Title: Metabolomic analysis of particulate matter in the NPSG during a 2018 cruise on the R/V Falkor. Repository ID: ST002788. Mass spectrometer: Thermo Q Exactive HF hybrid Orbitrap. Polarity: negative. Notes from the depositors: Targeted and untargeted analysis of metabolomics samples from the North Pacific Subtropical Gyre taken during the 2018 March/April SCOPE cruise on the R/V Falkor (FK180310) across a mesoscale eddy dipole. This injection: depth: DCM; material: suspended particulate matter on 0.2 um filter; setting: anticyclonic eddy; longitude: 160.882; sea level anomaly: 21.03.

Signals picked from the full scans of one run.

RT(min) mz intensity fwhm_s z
0.08 61.987 4.6e8 3 -
0.08 82.953 1.7e7 3 -
0.08 85.998 1.3e7 3 -
0.08 84.950 6.2e6 3 -
0.08 62.984 2.0e6 4 -
0.08 96.959 1.4e6 8 -
0.08 88.003 1.0e6 4 -
0.10 94.979 1.9e7 3 -
0.10 112.998 7.4e5 5 -
0.12 116.927 4.2e7 3 -
0.12 60.008 1.3e7 5 -
0.12 74.993 4.8e6 3 -
0.12 117.928 4.5e6 3 -
0.12 114.933 2.2e6 4 -
0.12 99.925 1.6e6 5 -
0.12 85.028 1.6e6 3 -
0.13 106.040 7.9e7 4 1
0.13 83.024 3.1e7 4 -
0.13 109.040 2.1e7 4 1
0.13 107.035 1.9e7 4 -
0.13 68.013 1.5e7 3 -
0.13 91.029 1.4e7 4 -
0.13 65.013 1.4e7 4 -
0.13 92.024 1.1e7 4 -
0.13 122.035 1.1e7 3 -
0.13 145.051 1.0e7 4 -
0.13 148.051 9.5e6 4 -
0.13 136.051 9.1e6 4 -
0.13 134.035 9.0e6 4 -
0.13 132.056 8.8e6 4 1
0.13 131.035 8.4e6 4 -
0.13 93.008 7.8e6 6 -
0.13 107.024 7.7e6 4 -
0.13 65.997 7.5e6 6 -
0.13 120.056 6.8e6 4 -
0.13 95.024 6.4e6 3 -
0.13 90.009 6.2e6 6 -
0.13 163.062 6.2e6 4 -
0.13 105.045 6.1e6 4 -
0.13 82.029 5.8e6 4 -
0.13 130.040 5.4e6 4 -
0.13 118.040 5.3e6 4 -
0.13 108.019 5.2e6 3 -
0.13 124.051 5.0e6 4 -
0.13 121.040 4.8e6 6 -
0.13 133.051 4.7e6 4 -
0.13 82.040 4.6e6 4 -
0.13 110.035 4.5e6 4 -
0.13 175.062 4.4e6 4 -
0.13 121.051 4.4e6 4 -
0.13 98.024 4.3e6 4 -
0.13 157.051 4.3e6 4 -
0.13 81.045 4.2e6 4 -
0.13 150.066 4.2e6 4 -
0.13 125.035 4.2e6 4 -
0.13 97.040 3.9e6 6 -
0.13 171.067 3.8e6 4 -
0.13 123.055 3.8e6 4 -
0.13 86.024 3.7e6 4 -
0.13 149.046 3.7e6 3 -
0.13 111.019 3.7e6 4 -
0.13 159.067 3.6e6 4 -
0.13 137.035 3.6e6 4 -
0.13 147.067 3.4e6 4 -
0.13 119.024 3.3e6 4 -
0.13 162.067 3.2e6 4 -
0.13 161.046 3.2e6 4 -
0.13 116.024 3.2e6 6 -
0.13 152.046 3.1e6 4 -
0.13 99.019 3.1e6 8 -
0.13 187.062 3.0e6 4 -
0.13 177.077 2.8e6 4 -
0.13 160.051 2.8e6 4 -
0.13 111.055 2.7e6 4 -
0.13 133.040 2.6e6 6 -
0.13 189.078 2.6e6 4 -
0.13 173.046 2.6e6 4 -
0.13 96.008 2.4e6 6 -
0.13 69.008 2.4e6 6 -
0.13 166.061 2.4e6 3 -
0.13 123.019 2.4e6 3 -
0.13 138.066 2.3e6 4 -
0.13 139.050 2.3e6 4 -
0.13 172.062 2.3e6 4 -
0.13 202.073 2.3e6 4 -
0.13 74.024 2.2e6 4 -
0.13 67.029 2.1e6 4 -
0.13 113.035 2.1e6 4 -
0.13 140.046 2.1e6 6 -
0.13 138.030 2.0e6 4 -
0.13 144.056 2.0e6 4 -
0.13 150.030 2.0e6 6 -
0.13 186.078 1.9e6 4 -
0.13 191.057 1.9e6 6 -
0.13 89.013 1.8e6 4 -
0.13 178.062 1.8e6 4 -
0.13 216.089 1.8e6 5 -
0.13 135.055 1.7e6 6 -
0.13 173.083 1.6e6 4 -
0.13 108.056 1.5e6 6 -
0.13 94.029 1.5e6 3 -
0.13 98.035 1.5e6 3 -
0.13 146.071 1.5e6 4 -
0.13 114.019 1.4e6 6 -
0.13 176.046 1.4e6 6 -
0.13 201.078 1.4e6 4 -
0.13 174.067 1.3e6 3 -
0.13 110.024 1.3e6 9 -
0.13 214.071 1.3e6 16 -
0.13 184.062 1.3e6 6 -
0.13 96.056 1.3e6 4 -
0.13 127.050 1.3e6 6 -
0.13 198.078 1.3e6 4 -
0.13 151.050 1.2e6 3 -
0.13 160.062 1.2e6 3 -
0.13 177.041 1.2e6 3 -
0.13 165.077 1.2e6 4 -
0.13 134.071 1.2e6 4 -
0.13 162.030 1.1e6 6 -
0.13 75.008 1.1e6 6 -
0.13 80.916 1.1e6 6 -
0.13 143.035 1.1e6 8 -
0.13 200.057 1.0e6 5 -
0.13 72.992 1.0e6 6 -
0.13 84.008 1.0e6 5 -
0.13 135.067 9.8e5 4 -
0.13 112.039 9.7e5 4 -
0.13 199.062 9.7e5 7 -
0.13 100.039 9.6e5 5 -
0.13 72.008 9.6e5 4 -
0.13 141.030 9.5e5 3 -
0.13 191.093 8.7e5 5 -
0.13 219.087 8.5e5 69 -
0.13 119.060 8.3e5 4 -
0.13 119.035 8.3e5 8 -
0.13 121.027 8.2e5 4 -
0.13 185.046 8.0e5 7 -
0.13 217.073 7.5e5 5 -
0.13 174.078 7.5e5 3 -
0.13 158.072 7.5e5 3 -
0.13 176.082 7.4e5 5 -
0.13 185.082 7.2e5 5 -
0.15 88.039 1.4e6 11 -
0.15 100.984 9.2e5 6 -
0.15 122.966 9.0e5 5 -
0.21 61.987 3.9e6 6 -
0.25 194.905 1.5e6 37 -
0.25 60.983 9.5e5 9 -
0.35 60.983 1.0e6 5 -
0.45 60.983 1.1e6 24 -
0.45 61.001 9.2e5 8 -
0.47 61.017 7.4e5 19 -
0.55 60.967 8.0e5 12 -
0.76 61.987 2.3e6 25 -
0.77 106.040 7.0e6 7 1
0.77 107.035 2.3e6 4 -
0.77 132.056 1.5e6 7 -
0.77 91.029 1.1e6 18 -
0.85 166.054 7.2e5 411 -
0.92 61.001 8.8e5 14 -
0.97 116.927 2.2e6 26 -
0.98 60.983 1.0e6 8 -
1.05 60.967 9.6e5 7 -
1.14 60.983 1.1e6 14 -
1.26 61.987 2.0e6 17 -
1.33 60.983 1.3e6 16 -
1.41 116.927 2.0e6 16 -
1.44 106.040 6.3e6 13 -
1.44 83.024 2.6e6 6 -
1.44 107.035 1.7e6 13 -
1.44 109.040 1.3e6 13 -
1.44 132.056 1.0e6 12 -
1.44 91.029 9.8e5 13 -
1.44 145.051 7.8e5 13 -
1.56 60.983 1.2e6 8 -
1.58 144.964 1.0e6 5 -
1.58 199.170 7.6e5 412 -
1.69 157.123 1.5e6 7 -
1.70 116.927 1.6e6 5 -
1.72 60.008 1.8e6 53 -
1.75 106.040 5.8e6 7 -
1.75 116.927 1.6e6 4 -
1.75 107.035 1.4e6 7 -
1.75 91.029 8.5e5 10 -
1.76 83.024 2.2e6 9 -
1.76 145.051 7.5e5 7 -
1.79 61.001 1.2e6 51 -
1.81 61.987 1.9e6 28 -
1.82 242.176 8.8e5 6 -
1.90 60.983 1.2e6 20 -
1.92 83.024 1.8e6 6 -
1.93 107.035 1.2e6 5 -
2.02 115.075 1.1e6 5 -
2.04 277.130 1.6e6 30 1
2.05 289.130 1.0e6 39 -
2.05 259.119 8.5e5 119 -
2.07 203.092 7.5e5 7 -
2.09 116.927 1.6e6 28 -
2.16 60.983 1.0e6 13 -
2.19 61.017 7.6e5 10 -
